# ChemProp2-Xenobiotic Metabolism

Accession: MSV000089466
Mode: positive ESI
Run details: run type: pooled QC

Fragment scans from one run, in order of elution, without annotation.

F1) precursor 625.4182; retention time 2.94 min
peak_mz: 74.097, 147.186, 183.163, 185.159, 303.314, 487.656
RelativeIntensity: 100, 8, 25, 37, 3, 3

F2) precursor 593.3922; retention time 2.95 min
peak_mz: 73.962, 74.097, 110.991, 147.185, 170.904, 183.162, 185.160, 303.310
RelativeIntensity: 5, 100, 5, 13, 5, 53, 10, 11

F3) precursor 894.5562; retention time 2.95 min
peak_mz: 74.097, 147.186, 183.163, 185.159, 292.228, 304.263, 401.293, 403.291, 405.286, 730.841
RelativeIntensity: 87, 16, 100, 40, 7, 6, 19, 24, 6, 6

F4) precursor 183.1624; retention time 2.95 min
peak_mz: 57.071, 70.066, 72.938, 74.097, 113.964, 127.123, 131.974, 138.127, 155.118, 159.969
RelativeIntensity: 9, 5, 3, 100, 12, 3, 7, 3, 6, 3

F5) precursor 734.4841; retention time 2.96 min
peak_mz: 74.097, 75.100, 147.186, 183.163, 184.167, 185.160, 294.224, 312.261, 405.285, 654.770
RelativeIntensity: 100, 3, 14, 50, 3, 52, 3, 3, 3, 3

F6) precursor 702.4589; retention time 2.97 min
peak_mz: 74.097, 137.932, 139.071, 147.186, 183.162, 185.160, 221.884
RelativeIntensity: 100, 5, 5, 14, 73, 18, 10

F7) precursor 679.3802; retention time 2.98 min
peak_mz: 74.097, 132.055, 134.052, 147.186, 183.161, 205.144, 241.122, 243.118, 303.326, 350.184
RelativeIntensity: 59, 100, 17, 10, 20, 17, 20, 6, 11, 6

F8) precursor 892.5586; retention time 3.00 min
peak_mz: 74.097, 74.935, 145.065, 147.185, 183.163, 185.159, 292.227, 401.295, 403.291, 590.856
RelativeIntensity: 63, 5, 5, 15, 100, 10, 8, 21, 11, 6

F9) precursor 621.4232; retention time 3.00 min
peak_mz: 74.097, 147.186, 183.162, 185.159
RelativeIntensity: 100, 10, 51, 14

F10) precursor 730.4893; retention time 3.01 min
peak_mz: 74.097, 147.186, 183.162, 185.159, 292.228, 294.226, 401.294, 403.294
RelativeIntensity: 100, 12, 85, 18, 4, 3, 3, 2

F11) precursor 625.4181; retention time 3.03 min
peak_mz: 70.037, 74.097, 147.186, 183.162, 185.159, 403.140
RelativeIntensity: 3, 100, 9, 18, 37, 3

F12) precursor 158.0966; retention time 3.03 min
peak_mz: 55.935, 72.082, 78.998, 97.008, 106.992, 113.060, 125.003, 148.019, 158.097
RelativeIntensity: 2, 7, 11, 31, 24, 8, 96, 6, 100

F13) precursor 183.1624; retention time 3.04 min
peak_mz: 57.071, 70.066, 74.097, 113.071, 113.964, 127.123, 131.974, 138.128, 155.118, 159.969
RelativeIntensity: 8, 4, 100, 3, 10, 3, 6, 4, 5, 3

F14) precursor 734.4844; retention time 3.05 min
peak_mz: 74.097, 75.100, 147.186, 183.162, 185.159, 294.224
RelativeIntensity: 100, 3, 14, 39, 43, 5

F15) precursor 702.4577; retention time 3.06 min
peak_mz: 74.097, 124.096, 183.163, 185.159, 186.019, 303.339, 304.045, 420.689, 520.541, 564.320
RelativeIntensity: 100, 5, 85, 17, 5, 6, 5, 5, 5, 6

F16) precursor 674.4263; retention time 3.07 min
peak_mz: 74.097, 147.186, 183.162, 185.159, 281.125, 610.373
RelativeIntensity: 100, 15, 91, 12, 5, 7

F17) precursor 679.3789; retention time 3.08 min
peak_mz: 74.097, 96.079, 132.055, 134.052, 183.162, 205.144, 223.992, 241.120, 350.189, 352.185
RelativeIntensity: 55, 7, 100, 18, 25, 10, 9, 17, 6, 10

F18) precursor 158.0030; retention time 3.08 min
peak_mz: 72.081, 78.998, 97.008, 106.992, 113.060, 120.024, 125.003, 130.008, 148.018
RelativeIntensity: 8, 12, 32, 27, 9, 2, 100, 2, 6

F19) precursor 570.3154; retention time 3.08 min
peak_mz: 74.097, 96.079, 117.947, 132.055, 134.052, 183.163, 205.144, 282.735, 319.195
RelativeIntensity: 89, 15, 5, 100, 30, 13, 13, 6, 6

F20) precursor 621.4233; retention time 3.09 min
peak_mz: 74.097, 147.186, 183.162, 185.159, 220.010
RelativeIntensity: 100, 9, 49, 11, 2

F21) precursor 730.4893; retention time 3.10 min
peak_mz: 74.097, 147.186, 183.162, 185.159, 292.229, 294.226, 401.295, 403.290
RelativeIntensity: 100, 14, 80, 16, 4, 3, 3, 3

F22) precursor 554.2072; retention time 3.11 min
peak_mz: 74.097, 162.009, 184.837, 217.760, 263.154, 264.161, 303.316, 439.244, 482.186, 554.207
RelativeIntensity: 4, 4, 4, 28, 47, 18, 4, 4, 14, 100

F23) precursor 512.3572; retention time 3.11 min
peak_mz: 56.959, 74.097, 97.014, 112.978, 147.185, 183.162, 185.159, 217.865, 217.891, 303.343
RelativeIntensity: 3, 100, 3, 3, 4, 21, 9, 12, 10, 4

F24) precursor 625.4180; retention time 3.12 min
peak_mz: 74.097, 75.100, 113.855, 138.995, 147.186, 183.162, 184.164, 185.160, 314.906, 318.942
RelativeIntensity: 100, 5, 3, 3, 6, 22, 3, 34, 4, 3

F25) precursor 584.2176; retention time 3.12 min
peak_mz: 261.139, 263.154, 264.162, 293.164, 303.351, 480.166, 512.193, 552.186, 553.197, 584.218
RelativeIntensity: 20, 6, 10, 14, 5, 8, 10, 10, 10, 100

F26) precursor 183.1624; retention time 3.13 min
peak_mz: 57.071, 70.066, 72.938, 74.097, 113.071, 113.964, 131.974, 138.128, 155.118, 159.969
RelativeIntensity: 8, 5, 3, 100, 3, 10, 7, 3, 4, 3

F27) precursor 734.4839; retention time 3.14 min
peak_mz: 74.097, 75.100, 147.186, 183.162, 184.166, 185.159, 186.163, 294.225, 532.871, 712.584
RelativeIntensity: 100, 2, 12, 48, 4, 41, 2, 2, 2, 2

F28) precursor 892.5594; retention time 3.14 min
peak_mz: 74.097, 147.186, 183.162, 185.160, 292.228, 401.293, 403.291, 538.045, 749.034, 816.282
RelativeIntensity: 69, 18, 100, 13, 7, 37, 15, 5, 7, 7

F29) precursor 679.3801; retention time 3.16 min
peak_mz: 74.097, 96.079, 132.055, 134.052, 183.163, 185.159, 205.144, 223.978, 241.121, 352.184
RelativeIntensity: 65, 9, 100, 18, 25, 10, 16, 9, 12, 9

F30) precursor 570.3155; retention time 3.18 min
peak_mz: 74.097, 96.079, 132.055, 134.052, 181.928, 183.162, 205.145, 244.243, 295.696
RelativeIntensity: 82, 15, 100, 26, 6, 11, 8, 8, 6

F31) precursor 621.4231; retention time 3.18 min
peak_mz: 74.097, 147.186, 183.162, 185.160
RelativeIntensity: 100, 9, 53, 14

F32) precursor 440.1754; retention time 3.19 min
peak_mz: 74.097, 135.104, 204.044, 253.134, 254.142, 255.149, 257.129, 269.129, 285.124, 440.176
RelativeIntensity: 6, 6, 8, 100, 26, 86, 5, 17, 13, 50

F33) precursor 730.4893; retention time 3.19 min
peak_mz: 74.097, 147.186, 183.162, 185.159, 292.229, 294.225, 401.292
RelativeIntensity: 100, 12, 86, 18, 5, 2, 3

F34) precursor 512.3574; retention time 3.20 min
peak_mz: 74.097, 80.024, 94.997, 144.033, 147.186, 183.163, 184.969, 185.160, 220.278, 471.816
RelativeIntensity: 100, 2, 3, 3, 5, 21, 3, 8, 10, 3

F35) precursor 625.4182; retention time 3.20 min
peak_mz: 74.097, 75.100, 100.038, 147.185, 183.162, 185.159, 220.894
RelativeIntensity: 100, 4, 3, 11, 23, 41, 9

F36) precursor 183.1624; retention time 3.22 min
peak_mz: 57.071, 70.066, 72.938, 74.097, 113.964, 127.123, 131.974, 138.127, 155.118, 159.969
RelativeIntensity: 9, 5, 3, 100, 14, 4, 8, 4, 8, 3

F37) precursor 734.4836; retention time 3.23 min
peak_mz: 67.014, 74.097, 147.186, 183.162, 184.165, 185.159, 294.224, 303.330, 404.023, 405.288
RelativeIntensity: 3, 100, 13, 56, 3, 50, 5, 9, 3, 3

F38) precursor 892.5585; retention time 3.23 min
peak_mz: 74.097, 147.186, 183.162, 185.159, 252.306, 292.227, 401.293, 403.291
RelativeIntensity: 63, 11, 100, 14, 4, 8, 25, 19

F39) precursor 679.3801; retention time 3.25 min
peak_mz: 74.097, 132.055, 134.052, 147.832, 183.162, 185.158, 205.144, 223.984, 241.121, 243.116
RelativeIntensity: 52, 100, 16, 6, 21, 7, 17, 12, 13, 8

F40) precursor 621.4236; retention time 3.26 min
peak_mz: 74.097, 147.186, 183.162, 185.159, 303.336
RelativeIntensity: 100, 9, 53, 12, 2

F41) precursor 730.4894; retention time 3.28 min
peak_mz: 74.097, 147.186, 183.162, 185.160, 220.793, 292.228, 401.294, 403.292
RelativeIntensity: 100, 14, 88, 18, 3, 4, 2, 3

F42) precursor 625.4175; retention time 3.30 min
peak_mz: 74.097, 75.100, 147.185, 183.163, 185.159, 284.937, 306.274, 413.378, 558.129, 589.599
RelativeIntensity: 100, 4, 12, 28, 36, 4, 4, 3, 3, 3

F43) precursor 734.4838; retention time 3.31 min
peak_mz: 74.097, 75.101, 147.186, 183.162, 184.166, 185.160, 224.955, 248.921, 294.226, 483.756
RelativeIntensity: 100, 4, 13, 56, 3, 47, 3, 2, 7, 3

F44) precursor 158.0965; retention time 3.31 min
peak_mz: 72.082, 78.998, 97.008, 106.992, 113.060, 125.003, 146.961, 148.019, 158.097
RelativeIntensity: 8, 9, 28, 21, 7, 89, 2, 5, 100

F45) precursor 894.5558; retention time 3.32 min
peak_mz: 74.097, 147.185, 183.163, 185.160, 292.225, 384.085, 401.293, 403.290, 405.288, 851.309
RelativeIntensity: 64, 15, 100, 28, 8, 6, 19, 23, 8, 6

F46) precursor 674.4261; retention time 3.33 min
peak_mz: 61.902, 74.097, 77.095, 134.842, 147.186, 176.931, 183.162, 185.159, 203.140, 310.285
RelativeIntensity: 6, 100, 7, 6, 10, 8, 85, 13, 6, 7

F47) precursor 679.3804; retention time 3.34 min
peak_mz: 74.097, 96.079, 132.055, 134.053, 183.162, 185.160, 205.145, 241.120, 243.118, 352.115
RelativeIntensity: 62, 11, 100, 20, 28, 8, 17, 13, 8, 7

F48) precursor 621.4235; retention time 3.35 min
peak_mz: 74.097, 147.186, 183.163, 185.160, 220.828
RelativeIntensity: 100, 8, 52, 13, 3

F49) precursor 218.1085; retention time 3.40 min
peak_mz: 194.944, 202.078, 203.086, 218.109
RelativeIntensity: 1, 1, 45, 100

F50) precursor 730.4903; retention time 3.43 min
peak_mz: 74.097, 140.867, 147.186, 160.185, 183.162, 185.159, 213.104, 292.229, 303.320, 403.290
RelativeIntensity: 97, 3, 11, 3, 100, 20, 3, 6, 4, 3

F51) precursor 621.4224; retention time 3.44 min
peak_mz: 74.097, 147.186, 183.162, 185.160, 224.156
RelativeIntensity: 100, 8, 48, 10, 3

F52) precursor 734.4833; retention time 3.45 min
peak_mz: 74.097, 147.185, 183.162, 184.165, 185.160, 223.073, 223.985, 294.223, 296.241, 403.288
RelativeIntensity: 100, 14, 53, 4, 53, 3, 6, 4, 3, 3

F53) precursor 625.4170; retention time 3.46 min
peak_mz: 74.097, 88.035, 141.865, 147.186, 183.163, 185.159, 216.162, 324.827, 345.296
RelativeIntensity: 100, 5, 4, 9, 23, 31, 5, 5, 4

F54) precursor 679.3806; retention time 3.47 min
peak_mz: 74.097, 96.079, 132.055, 134.053, 183.163, 205.144, 217.756, 241.121, 303.336, 478.129
RelativeIntensity: 59, 11, 100, 17, 16, 10, 35, 13, 9, 6

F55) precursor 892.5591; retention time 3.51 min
peak_mz: 74.097, 147.185, 183.162, 185.159, 292.228, 303.307, 303.340, 401.292, 403.289, 813.084
RelativeIntensity: 76, 19, 100, 13, 12, 7, 13, 27, 21, 7

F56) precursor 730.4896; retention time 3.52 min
peak_mz: 74.097, 147.186, 183.162, 185.160, 292.229, 294.225, 401.293, 403.290
RelativeIntensity: 100, 13, 86, 18, 4, 2, 2, 2

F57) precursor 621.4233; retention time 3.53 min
peak_mz: 74.097, 147.186, 183.162, 185.160
RelativeIntensity: 100, 11, 57, 15

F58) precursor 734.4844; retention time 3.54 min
peak_mz: 74.097, 147.186, 183.162, 184.166, 185.159, 294.225, 303.329, 367.882, 370.178, 405.287
RelativeIntensity: 100, 16, 50, 4, 42, 3, 3, 3, 3, 3

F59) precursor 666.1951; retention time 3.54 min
peak_mz: 167.027, 168.077, 243.088, 244.097, 257.104, 259.119, 305.070, 305.110, 323.080
RelativeIntensity: 5, 15, 10, 14, 14, 88, 100, 6, 29

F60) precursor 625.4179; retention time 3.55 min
peak_mz: 74.097, 75.100, 109.096, 147.186, 183.162, 185.160, 223.993, 291.964, 329.709, 475.992
RelativeIntensity: 100, 4, 3, 6, 26, 35, 5, 4, 4, 4

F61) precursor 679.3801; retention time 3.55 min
peak_mz: 74.097, 96.079, 132.055, 134.052, 183.162, 205.145, 241.121, 243.118, 303.311, 352.183
RelativeIntensity: 54, 11, 100, 19, 23, 15, 14, 10, 8, 8

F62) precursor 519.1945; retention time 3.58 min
peak_mz: 74.097, 153.877, 218.251, 253.134, 269.127, 285.124, 303.334, 317.093, 446.105
RelativeIntensity: 36, 5, 30, 100, 18, 26, 8, 10, 60

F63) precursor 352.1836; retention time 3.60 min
peak_mz: 74.097, 75.039, 96.078, 121.028, 132.055, 134.052, 146.163, 150.105, 335.120, 340.834
RelativeIntensity: 100, 6, 15, 7, 37, 19, 6, 6, 6, 7

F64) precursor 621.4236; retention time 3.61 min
peak_mz: 74.097, 147.186, 183.162, 185.159, 303.340
RelativeIntensity: 100, 10, 56, 14, 2

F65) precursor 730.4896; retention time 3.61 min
peak_mz: 74.097, 147.186, 183.162, 185.160, 292.228, 401.295, 403.291
RelativeIntensity: 100, 12, 78, 17, 4, 2, 2

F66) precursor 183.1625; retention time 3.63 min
peak_mz: 57.071, 70.066, 74.097, 113.071, 113.964, 127.123, 131.974, 138.128, 155.118, 159.969
RelativeIntensity: 8, 6, 100, 3, 11, 4, 6, 3, 6, 4

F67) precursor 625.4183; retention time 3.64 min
peak_mz: 68.901, 74.097, 147.185, 183.162, 185.159, 190.001, 416.737
RelativeIntensity: 4, 100, 9, 25, 27, 3, 3

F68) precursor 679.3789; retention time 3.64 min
peak_mz: 74.097, 132.055, 134.052, 183.162, 205.143, 223.988, 241.120, 243.116, 352.181, 381.407
RelativeIntensity: 64, 100, 16, 22, 17, 7, 12, 6, 10, 6

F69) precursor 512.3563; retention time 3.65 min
peak_mz: 61.069, 68.080, 74.097, 147.185, 183.163, 185.160, 302.699, 303.323, 490.237
RelativeIntensity: 3, 4, 100, 4, 26, 8, 3, 6, 3

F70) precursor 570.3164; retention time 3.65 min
peak_mz: 74.097, 96.079, 132.055, 134.052, 183.162, 185.158, 205.145, 260.127, 362.255, 385.993
RelativeIntensity: 71, 9, 100, 20, 12, 5, 12, 9, 7, 7

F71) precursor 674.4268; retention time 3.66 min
peak_mz: 74.097, 75.954, 147.185, 153.909, 183.162, 185.158, 212.819, 220.245, 267.142, 299.046
RelativeIntensity: 100, 6, 10, 6, 82, 10, 7, 19, 7, 7

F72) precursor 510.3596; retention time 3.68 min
peak_mz: 74.097, 183.163, 187.004, 217.797, 303.340
RelativeIntensity: 100, 25, 5, 33, 7

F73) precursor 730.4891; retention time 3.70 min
peak_mz: 74.097, 147.186, 183.162, 185.159, 292.227, 403.291
RelativeIntensity: 100, 13, 76, 15, 4, 3

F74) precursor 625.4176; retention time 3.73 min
peak_mz: 74.097, 75.100, 147.186, 183.163, 184.167, 185.160, 220.060, 274.041, 303.341, 591.120
RelativeIntensity: 100, 5, 9, 23, 4, 39, 10, 4, 4, 4

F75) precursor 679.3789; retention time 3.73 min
peak_mz: 74.097, 96.079, 132.055, 134.052, 183.162, 185.159, 205.144, 225.166, 241.120, 243.117
RelativeIntensity: 61, 11, 100, 17, 23, 7, 16, 7, 8, 7

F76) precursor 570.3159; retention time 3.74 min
peak_mz: 74.097, 96.079, 96.959, 132.055, 134.052, 141.044, 183.162, 205.144, 241.122, 561.922
RelativeIntensity: 88, 17, 7, 100, 29, 7, 13, 15, 7, 7

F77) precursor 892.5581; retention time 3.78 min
peak_mz: 69.992, 74.097, 147.186, 183.163, 185.159, 401.294, 403.291
RelativeIntensity: 5, 66, 16, 100, 9, 18, 15

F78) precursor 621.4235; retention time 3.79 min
peak_mz: 74.097, 147.186, 183.162, 185.160
RelativeIntensity: 100, 9, 50, 13

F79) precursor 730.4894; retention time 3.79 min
peak_mz: 74.097, 147.186, 183.162, 185.159, 292.227, 294.226, 401.297, 403.292
RelativeIntensity: 100, 14, 74, 16, 4, 2, 2, 2

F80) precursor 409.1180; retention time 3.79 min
peak_mz: 144.044, 148.039, 154.061, 155.069, 156.077, 160.039, 162.055, 201.066, 208.005, 363.076
RelativeIntensity: 9, 8, 9, 17, 14, 14, 9, 8, 9, 100

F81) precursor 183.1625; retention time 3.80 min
peak_mz: 57.071, 70.066, 72.938, 74.097, 113.964, 127.123, 131.974, 138.128, 155.118, 159.969
RelativeIntensity: 10, 5, 3, 100, 13, 3, 8, 4, 6, 3

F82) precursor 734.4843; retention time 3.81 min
peak_mz: 74.097, 106.854, 147.185, 183.162, 185.159, 219.788, 225.862, 294.225, 350.197, 609.951
RelativeIntensity: 100, 3, 9, 53, 48, 13, 3, 4, 3, 4

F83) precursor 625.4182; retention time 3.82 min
peak_mz: 74.097, 105.976, 136.949, 147.185, 183.162, 185.160, 220.071, 427.191, 497.398
RelativeIntensity: 100, 3, 3, 13, 31, 37, 15, 4, 4

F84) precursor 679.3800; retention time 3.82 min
peak_mz: 74.097, 96.078, 132.055, 134.052, 183.162, 205.145, 241.122, 243.116, 303.328, 445.904
RelativeIntensity: 66, 8, 100, 21, 18, 17, 11, 9, 14, 7

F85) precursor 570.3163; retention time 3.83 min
peak_mz: 74.097, 96.079, 132.055, 134.052, 153.052, 176.833, 183.163, 205.145
RelativeIntensity: 80, 16, 100, 27, 6, 7, 10, 10

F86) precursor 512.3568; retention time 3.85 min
peak_mz: 68.971, 74.097, 183.162, 185.159, 303.324
RelativeIntensity: 3, 100, 28, 9, 7

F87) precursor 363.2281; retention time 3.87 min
peak_mz: 57.071, 74.097, 220.265, 239.912, 244.097, 266.888, 272.128, 290.139
RelativeIntensity: 10, 100, 5, 3, 42, 2, 4, 10

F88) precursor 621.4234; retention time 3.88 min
peak_mz: 74.097, 147.186, 183.162, 185.159, 303.324
RelativeIntensity: 100, 11, 53, 13, 2

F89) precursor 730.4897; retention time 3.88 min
peak_mz: 74.097, 147.186, 183.162, 185.159, 220.950, 292.228, 294.226, 401.293, 403.296
RelativeIntensity: 100, 13, 81, 16, 4, 5, 2, 2, 2

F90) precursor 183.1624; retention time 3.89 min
peak_mz: 57.071, 70.066, 74.097, 113.071, 113.964, 127.123, 131.974, 138.128, 155.118, 159.969
RelativeIntensity: 9, 5, 100, 3, 13, 3, 7, 3, 5, 3

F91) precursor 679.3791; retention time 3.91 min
peak_mz: 74.097, 96.079, 132.055, 134.052, 183.162, 185.160, 205.144, 225.177, 241.121, 351.405
RelativeIntensity: 62, 7, 100, 23, 20, 7, 15, 6, 12, 5

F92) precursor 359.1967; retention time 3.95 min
peak_mz: 57.071, 74.097, 268.097, 286.108
RelativeIntensity: 3, 37, 100, 28

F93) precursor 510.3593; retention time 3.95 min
peak_mz: 74.097, 147.185, 161.854, 183.163, 303.329, 496.368
RelativeIntensity: 100, 6, 5, 37, 18, 7

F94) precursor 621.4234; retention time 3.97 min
peak_mz: 74.097, 147.186, 183.163, 185.159, 322.105
RelativeIntensity: 100, 9, 55, 12, 25

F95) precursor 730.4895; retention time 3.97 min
peak_mz: 74.097, 147.186, 183.162, 185.159, 220.917, 292.227, 294.226, 401.293
RelativeIntensity: 100, 15, 93, 19, 4, 5, 3, 3

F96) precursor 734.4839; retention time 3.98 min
peak_mz: 74.097, 147.186, 151.074, 183.163, 185.160, 303.330, 405.287
RelativeIntensity: 100, 11, 4, 46, 48, 5, 4

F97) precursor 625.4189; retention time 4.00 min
peak_mz: 74.097, 147.186, 183.162, 185.159, 221.886, 221.908, 246.133, 448.877
RelativeIntensity: 100, 9, 25, 39, 10, 10, 5, 5

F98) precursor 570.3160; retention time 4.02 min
peak_mz: 58.946, 74.097, 96.079, 132.055, 134.053, 183.163, 205.143, 317.850, 320.951, 361.803
RelativeIntensity: 5, 82, 16, 100, 23, 8, 11, 7, 7, 6

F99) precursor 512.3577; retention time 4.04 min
peak_mz: 74.097, 133.825, 147.185, 183.162, 185.159
RelativeIntensity: 100, 4, 10, 26, 7

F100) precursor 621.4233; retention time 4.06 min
peak_mz: 74.097, 147.186, 183.162, 185.159
RelativeIntensity: 100, 9, 50, 14
